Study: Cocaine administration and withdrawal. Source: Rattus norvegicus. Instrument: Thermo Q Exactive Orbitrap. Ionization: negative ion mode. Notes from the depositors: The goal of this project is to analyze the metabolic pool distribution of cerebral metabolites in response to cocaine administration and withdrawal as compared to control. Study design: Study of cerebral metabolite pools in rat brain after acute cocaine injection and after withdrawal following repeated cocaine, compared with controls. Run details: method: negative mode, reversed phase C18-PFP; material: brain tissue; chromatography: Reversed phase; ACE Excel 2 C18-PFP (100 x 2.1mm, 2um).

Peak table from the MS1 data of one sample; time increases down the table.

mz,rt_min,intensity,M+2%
344.2,2.16,6.1e3,-
788.1,2.16,5.9e3,-
726.2,2.16,5.7e3,-
494.3,2.16,5.7e3,-
774.1,2.16,5.5e3,-
116.1,2.16,5.5e3,-
610.8,2.17,3.4e4,-
706.0,2.17,2.4e4,-
248.9,2.17,1.9e4,-
301.0,2.17,1.8e4,-
384.1,2.17,1.3e4,-
303.4,2.17,1.1e4,-
371.2,2.17,1.1e4,-
661.3,2.17,8.5e3,-
827.0,2.17,8.2e3,-
667.2,2.17,6.9e3,-
631.3,2.17,6.5e3,-
885.3,2.17,6.2e3,-
447.2,2.17,6.0e3,-
376.2,2.17,6.0e3,-
522.2,2.17,5.5e3,-
630.7,2.17,2.9e4,-
340.2,2.17,2.7e4,-
827.6,2.17,2.1e4,-
860.2,2.17,1.9e4,-
551.3,2.17,1.8e4,-
178.1,2.17,1.7e4,-
653.2,2.17,1.1e4,-
339.3,2.17,1.1e4,-
656.2,2.17,1.0e4,-
673.2,2.17,8.7e3,-
769.8,2.17,8.6e3,-
651.3,2.17,8.3e3,-
677.1,2.17,7.8e3,-
897.2,2.17,7.6e3,-
999.7,2.17,7.3e3,-
529.0,2.17,6.9e3,-
763.8,2.17,6.9e3,-
515.3,2.17,6.4e3,-
174.1,2.17,6.3e3,-
488.2,2.17,6.1e3,-
816.5,2.17,6.0e3,-
325.1,2.17,5.7e3,-
821.2,2.17,5.5e3,-
839.2,2.18,3.4e4,-
445.1,2.18,1.9e4,-
562.1,2.18,1.5e4,-
563.1,2.18,1.4e4,-
463.1,2.18,1.2e4,-
655.2,2.18,1.1e4,-
324.3,2.18,1.1e4,-
504.3,2.18,9.3e3,-
370.2,2.18,8.1e3,-
503.2,2.18,7.9e3,-
444.3,2.18,7.7e3,-
336.2,2.18,6.9e3,-
302.2,2.18,6.8e3,-
473.2,2.18,6.5e3,-
533.2,2.18,6.2e3,-
639.3,2.18,5.9e3,-
538.3,2.18,5.9e3,-
601.1,2.18,5.9e3,-
527.2,2.18,5.8e3,-
650.2,2.18,5.7e3,-
258.1,2.19,3.6e4,-
241.2,2.19,2.9e4,-
505.1,2.19,1.4e4,20
502.2,2.19,9.8e3,-
463.9,2.19,9.0e3,-
765.3,2.19,8.1e3,-
467.2,2.19,7.0e3,-
690.2,2.19,6.5e3,-
532.1,2.19,6.0e3,-
260.1,2.20,2.8e4,-
265.2,2.20,1.8e4,-
420.2,2.20,1.5e4,-
926.4,2.20,1.2e4,-
288.2,2.21,1.1e4,-
297.2,2.21,1.6e4,-
617.2,2.21,6.6e3,-
712.9,2.22,3.1e4,-
653.9,2.22,2.2e4,-
378.1,2.22,9.4e3,-
454.2,2.22,6.0e3,-
368.2,2.23,7.7e3,-
584.1,2.23,7.0e3,-
720.2,2.23,6.1e3,-
758.1,2.23,5.6e3,-
458.2,2.24,1.4e4,-
461.1,2.24,1.4e4,-
417.3,2.24,9.4e3,-
730.0,2.24,8.6e3,-
414.1,2.24,2.9e4,-
373.1,2.24,2.9e4,-
358.1,2.24,2.6e4,-
719.2,2.24,7.7e3,-
460.1,2.24,7.7e3,-
717.0,2.24,7.2e3,-
606.0,2.24,6.9e3,-
608.1,2.25,2.1e4,22
122.0,2.25,1.1e4,-
367.2,2.25,1.1e4,-
607.4,2.25,1.1e4,-
814.0,2.25,6.0e3,-
630.1,2.25,5.8e3,-
521.2,2.26,1.1e4,-
271.2,2.26,7.2e3,-
641.2,2.26,5.7e3,-
282.2,2.27,2.4e4,-
455.2,2.27,1.6e4,-
443.9,2.27,9.3e3,-
411.2,2.27,9.0e3,-
784.2,2.28,3.6e4,-
702.1,2.28,7.2e3,-
721.3,2.28,7.0e3,-
279.2,2.28,5.9e3,-
450.3,2.28,1.2e4,-
516.3,2.28,7.9e3,-
445.1,2.28,5.7e3,-
397.3,2.29,1.9e4,-
192.1,2.29,1.3e4,-
384.2,2.29,9.8e3,-
396.3,2.29,7.7e3,-
188.1,2.29,6.5e3,-
278.0,2.29,6.3e3,-
413.2,2.29,6.1e3,-
553.0,2.29,6.0e3,-
639.3,2.30,5.6e3,-
493.2,2.30,5.5e3,-
831.4,2.31,7.5e3,-
862.9,2.31,7.3e3,-
329.3,2.31,6.1e3,-
494.1,2.31,5.9e3,-
299.1,2.32,1.4e4,-
328.1,2.32,9.8e3,-
287.1,2.32,8.1e3,-
831.1,2.32,7.4e3,-
550.2,2.32,7.3e3,-
233.1,2.32,1.5e4,-
358.1,2.32,1.1e4,-
658.0,2.32,9.1e3,-
608.3,2.32,7.9e3,-
135.0,2.32,7.1e3,-
376.1,2.32,6.5e3,-
617.1,2.32,6.4e3,-
258.2,2.33,3.3e4,-
265.1,2.33,1.0e4,-
418.2,2.34,1.0e4,-
388.1,2.34,7.7e3,-
401.1,2.34,6.1e3,-
477.2,2.35,2.7e4,9
221.2,2.35,6.5e3,-
149.1,2.35,6.5e3,-
373.1,2.35,2.9e4,10
667.3,2.35,5.6e3,-
248.0,2.36,2.7e4,-
395.2,2.36,7.3e3,-
668.1,2.37,1.6e4,-
971.7,2.37,8.8e3,-
310.1,2.37,8.5e3,-
272.1,2.37,7.6e3,-
330.2,2.37,7.3e3,-
204.0,2.37,7.2e3,-
326.1,2.38,2.7e4,-
394.2,2.38,7.7e3,-
325.2,2.39,1.1e4,-
383.3,2.39,1.0e4,-
222.1,2.39,5.7e3,-
354.2,2.39,3.4e4,-
444.2,2.39,1.7e4,23
648.2,2.39,1.2e4,-
267.2,2.39,9.3e3,-
623.9,2.39,7.9e3,-
466.1,2.39,5.9e3,-
353.3,2.39,5.7e3,-
852.2,2.40,2.2e4,26
458.1,2.40,1.3e4,-
874.2,2.40,5.8e3,-
370.2,2.41,1.3e4,21
368.1,2.41,9.9e3,-
463.3,2.41,5.7e3,-
260.1,2.42,3.8e4,-
322.1,2.42,2.0e4,7
669.2,2.42,8.9e3,-
729.2,2.42,5.7e3,-
851.2,2.42,8.6e3,-
288.2,2.43,1.8e4,-
373.1,2.43,1.3e4,-
224.1,2.43,1.3e4,-
165.0,2.43,8.9e3,-
314.2,2.43,6.5e3,-
471.1,2.43,6.0e3,-
261.2,2.44,1.4e4,-
253.1,2.44,8.9e3,-
912.3,2.44,6.6e3,-
792.5,2.44,6.4e3,-
507.2,2.44,6.4e3,-
485.2,2.44,5.6e3,-
275.1,2.45,2.2e4,-
506.3,2.45,8.3e3,-
